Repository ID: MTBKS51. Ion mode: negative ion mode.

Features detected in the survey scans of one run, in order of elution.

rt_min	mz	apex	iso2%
5.58	517.291	1.4e1	-
5.58	544.169	1.2e1	-
5.59	451.056	1.7e1	-
5.60	678.120	2.7e1	-
5.60	519.312	2.4e1	-
5.60	115.919	2.1e1	-
5.60	675.229	1.3e1	-
5.60	907.305	1.3e1	-
5.61	178.977	1.2e1	-
5.62	681.355	1.8e1	-
5.62	183.016	1.6e1	-
5.62	579.318	1.6e1	-
5.62	780.304	8.1e0	-
5.63	523.340	7.2e1	-
5.63	795.275	1.9e1	-
5.63	839.314	1.3e1	-
5.63	797.314	8.7e0	-
5.64	781.314	1.2e1	-
5.65	775.246	5.7e1	-
5.66	207.104	2.4e1	-
5.66	102.947	1.8e1	-
5.66	617.255	1.2e1	-
5.67	745.255	4.4e1	-
5.67	486.080	3.2e1	-
5.67	372.033	2.0e1	-
5.67	713.216	1.9e1	-
5.67	869.309	1.3e1	-
5.68	181.121	4.0e1	-
5.68	452.170	1.0e1	-
5.70	851.292	2.2e1	-
5.70	454.184	1.8e1	-
5.70	306.071	9.1e0	-
5.70	875.253	8.0e0	-
5.70	1101.313	7.1e0	-
5.71	575.131	4.1e1	-
5.72	776.292	3.4e1	-
5.72	519.313	2.2e1	-
5.72	587.150	7.2e1	-
5.72	521.322	7.1e1	-
5.72	687.249	1.1e1	-
5.73	179.105	2.4e1	-
5.73	385.137	2.1e1	-
5.73	100.932	1.1e1	-
5.74	836.338	3.0e1	-
5.74	758.233	9.1e0	-
5.75	601.260	6.7e1	-
5.75	367.098	4.7e1	-
5.75	576.257	8.1e0	-
5.76	736.083	5.9e1	-
5.76	821.300	4.3e1	-
5.76	691.091	3.9e1	-
5.76	851.312	3.5e1	-
5.76	544.178	3.0e1	-
5.76	555.101	2.4e1	-
5.76	517.138	1.3e1	-
5.76	751.247	1.1e1	-
5.77	462.087	4.9e1	-
5.77	117.929	1.2e1	-
5.77	854.310	9.1e0	-
5.78	763.307	5.1e1	-
5.78	464.083	1.8e1	-
5.78	855.308	1.8e1	-
5.78	137.008	4.8e1	-
5.78	779.291	4.3e1	-
5.78	822.298	2.4e1	-
5.78	372.039	1.7e1	-
5.78	635.247	1.5e1	-
5.78	533.283	1.3e1	-
5.79	821.308	4.0e1	-
5.80	778.294	2.7e1	-
5.80	100.929	1.3e1	-
5.80	749.352	8.1e0	-
5.82	745.293	5.4e1	-
5.82	678.124	2.3e1	-
5.82	960.280	2.1e1	-
5.82	838.313	1.9e1	-
5.82	101.938	1.0e1	-
5.83	555.117	1.9e1	-
5.84	522.326	3.5e1	-
5.84	547.102	1.5e1	-
5.84	517.298	8.1e0	-
5.85	523.342	7.2e1	-
5.86	803.270	2.3e1	-
5.86	683.197	1.8e1	-
5.86	161.043	1.1e1	-
5.87	757.229	3.2e1	-
5.87	819.276	2.6e1	-
5.88	102.946	2.5e1	-
5.88	133.011	1.7e1	-
5.89	745.255	2.5e1	-
5.89	372.031	1.6e1	-
5.89	621.333	1.5e1	-
5.89	162.980	1.1e1	-
5.89	481.189	1.0e1	-
5.89	533.271	8.1e0	-
5.90	179.100	2.7e1	-
5.90	125.878	9.1e0	-
5.91	803.279	2.0e1	-
5.92	137.006	4.2e1	-
5.92	809.343	1.9e1	-
